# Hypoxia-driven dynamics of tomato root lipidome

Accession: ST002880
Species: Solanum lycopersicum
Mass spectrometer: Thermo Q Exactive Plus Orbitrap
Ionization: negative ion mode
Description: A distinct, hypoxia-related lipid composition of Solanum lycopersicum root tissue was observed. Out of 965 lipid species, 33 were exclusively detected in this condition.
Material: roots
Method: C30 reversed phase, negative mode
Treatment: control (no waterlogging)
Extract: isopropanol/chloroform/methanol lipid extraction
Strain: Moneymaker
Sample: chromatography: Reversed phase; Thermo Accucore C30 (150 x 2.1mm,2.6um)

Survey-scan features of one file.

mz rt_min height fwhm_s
691.4829 14.36 2.1e5 6
199.8504 14.36 1.9e5 10
259.9008 14.36 1.9e5 10
226.9781 14.36 1.9e5 8
303.8986 14.36 1.8e5 8
213.9102 14.36 1.5e5 13
342.8551 14.36 1.4e5 16
158.9680 14.36 1.4e5 18
102.9305 14.36 1.3e5 20
136.8904 14.36 1.2e5 25
115.8786 14.36 1.1e5 20
341.8574 14.36 1.1e5 17
201.8584 14.36 1.1e5 10
158.9090 14.36 1.0e5 19
786.5729 14.36 9.7e4 12
336.8558 14.36 9.3e4 8
228.9054 14.36 8.0e4 16
160.9344 14.36 7.2e4 11
119.9230 14.36 6.8e4 11
580.4950 14.36 6.6e4 11
176.9124 14.36 5.9e4 20
161.8930 14.36 5.7e4 17
260.8993 14.36 5.7e4 8
158.9897 14.36 5.6e4 21
257.9084 14.36 5.6e4 13
112.9805 14.38 1.8e5 23
643.1786 14.38 1.7e5 9
485.3576 14.38 1.5e5 14
115.9152 14.38 1.2e5 11
597.1888 14.38 1.2e5 9
796.5982 14.38 1.1e5 15
256.9063 14.38 1.1e5 10
807.5303 14.38 1.0e5 11
101.9400 14.38 9.6e4 22
146.9265 14.38 9.5e4 18
128.9273 14.38 9.3e4 17
115.9236 14.38 9.2e4 31
210.9159 14.38 9.0e4 11
159.8929 14.38 9.0e4 14
157.8999 14.38 8.1e4 25
333.8559 14.38 7.9e4 6
334.8550 14.38 7.1e4 9
407.1688 14.38 6.7e4 11
115.9405 14.38 6.1e4 21
198.8638 14.38 6.0e4 8
417.8761 14.38 5.6e4 6
742.5398 14.41 6.4e4 13
861.5498 14.44 7.1e4 16
723.5090 14.46 7.3e4 16
146.9225 14.51 3.1e5 39
598.5053 14.51 9.1e4 14
781.5733 14.53 1.6e5 15
714.4567 14.53 9.2e4 12
134.8934 14.55 3.6e5 25
181.0862 14.55 6.1e4 43
675.4202 14.57 2.5e5 18
854.5923 14.57 1.3e5 14
721.4261 14.57 1.2e5 16
862.4394 14.57 8.1e4 15
777.5886 14.57 5.8e4 37
814.4340 14.59 1.9e5 12
863.4375 14.59 1.5e5 17
782.4958 14.59 7.3e4 14
715.1174 14.59 6.4e4 12
713.8782 14.60 6.1e4 7
112.9977 14.64 7.5e4 43
117.9177 14.65 2.6e5 11
127.0388 14.65 7.4e4 15
747.5187 14.68 4.1e5 13
145.0495 14.70 2.9e5 44
585.4097 14.72 1.9e5 9
551.1988 14.76 1.2e5 14
248.9604 14.76 8.4e4 15
861.5502 14.83 2.3e5 11
800.5452 14.86 4.7e5 15
112.9976 14.86 6.7e4 9
325.0588 14.86 5.9e4 13
828.5765 14.90 5.5e5 12
117.9177 14.90 3.4e5 8
975.6264 14.90 2.7e5 12
115.8786 14.90 8.9e4 6
112.9457 14.92 1.7e5 15
127.0387 14.92 6.9e4 9
849.5502 14.95 2.3e5 9
987.6262 14.95 1.2e5 9
115.9151 14.95 8.1e4 9
854.5925 14.95 7.1e4 12
811.5587 14.95 6.7e4 12
150.0008 14.97 1.2e5 147
804.5763 14.97 7.6e4 14
147.9201 15.03 2.6e5 23
112.9801 15.03 1.8e5 31
115.9150 15.03 1.1e5 14
113.9876 15.05 5.8e5 33
708.5460 15.05 2.1e5 11
115.8794 15.05 1.2e5 10
715.4522 15.08 7.9e4 13
116.9311 15.08 7.6e4 14
112.9977 15.08 6.3e4 18
100.9245 15.11 4.9e5 19
837.5737 15.11 1.3e5 11
144.9283 15.11 8.2e4 32
716.4551 15.11 6.0e4 11
155.0704 15.11 5.9e4 41
114.9327 15.13 6.3e5 21
142.9278 15.13 6.0e5 27
766.5394 15.13 3.1e5 11
335.8561 15.13 1.2e5 18
786.5296 15.13 7.8e4 13
144.9162 15.13 7.4e4 19
702.5084 15.13 5.4e4 27
130.9278 15.16 3.7e5 64
226.9781 15.16 3.3e5 16
256.9063 15.16 2.3e5 19
112.9448 15.16 1.6e5 13
115.8783 15.16 1.4e5 13
115.9151 15.16 1.4e5 16
158.9101 15.16 1.3e5 29
274.8959 15.16 1.2e5 16
417.8759 15.16 1.2e5 19
260.8990 15.16 1.1e5 21
144.8658 15.16 7.6e4 22
332.8267 15.16 7.6e4 18
242.9057 15.16 6.9e4 18
159.9817 15.16 6.6e4 21
201.8584 15.19 2.8e5 19
198.8637 15.19 1.3e5 19
115.9227 15.19 1.3e5 22
160.8916 15.19 1.2e5 69
156.8938 15.19 9.7e4 54
304.8988 15.19 9.4e4 14
583.1365 15.19 9.1e4 19
135.8936 15.19 8.5e4 32
418.8765 15.19 7.5e4 11
144.9780 15.19 6.4e4 22
259.9007 15.21 5.1e5 18
136.8905 15.21 2.3e5 34
336.8557 15.21 2.1e5 24
115.9236 15.21 1.6e5 40
333.8560 15.21 1.5e5 35
338.8577 15.21 1.0e5 18
116.9315 15.21 9.3e4 14
629.1269 15.21 8.7e4 22
132.9274 15.21 5.6e4 16
597.1888 15.24 1.8e5 46
112.9458 15.24 1.7e5 14
113.0238 15.24 1.6e5 10
334.8548 15.24 1.6e5 32
330.8570 15.24 1.4e5 34
115.8794 15.24 1.4e5 13
332.8551 15.24 9.8e4 21
116.9690 15.24 7.5e4 16
585.4097 15.24 6.1e4 13
116.9225 15.24 6.0e4 25
158.9675 15.26 1.5e5 41
726.4990 15.26 7.3e4 11
146.9302 15.26 5.9e4 43
433.3689 15.26 5.5e4 75
643.1787 15.29 3.3e5 36
812.5812 15.29 1.4e5 14
127.0388 15.29 9.5e4 22
519.4055 15.29 8.1e4 10
193.9308 15.29 6.3e4 64
158.8921 15.29 6.1e4 30
612.5215 15.32 6.5e4 11
878.4541 15.35 8.6e4 10
773.5337 15.37 1.2e5 14
877.4531 15.37 8.1e4 14
828.4491 15.37 5.9e4 13
770.5345 15.40 1.0e5 14
567.3823 15.42 3.2e5 13
778.5609 15.42 1.2e5 16
112.9975 15.42 6.9e4 14
142.9278 15.45 4.5e5 22
954.6597 15.45 3.4e5 13
766.5394 15.45 6.5e4 11
767.5438 15.45 6.3e4 8
937.6107 15.45 5.5e4 8
761.5342 15.48 2.5e5 13
736.4927 15.48 1.0e5 10
116.9236 15.48 9.3e4 8
202.8567 15.48 7.0e4 11
709.5523 15.48 6.1e4 11
115.9602 15.51 1.3e5 24
582.5106 15.51 7.7e4 13
784.5501 15.51 5.8e4 10
754.5397 15.56 4.2e5 11
411.3845 15.56 2.8e5 15
927.6563 15.56 5.7e4 13
112.9875 15.61 1.7e5 24
842.5923 15.61 1.1e5 14
523.3561 15.61 1.0e5 11
112.9456 15.64 2.0e5 19
127.0388 15.64 7.5e4 27
112.9977 15.64 7.5e4 21
601.3436 15.69 3.9e5 11
113.0223 15.69 1.4e5 18
788.5456 15.69 9.9e4 14
963.6266 15.72 2.5e5 13
715.3365 15.72 1.4e5 13
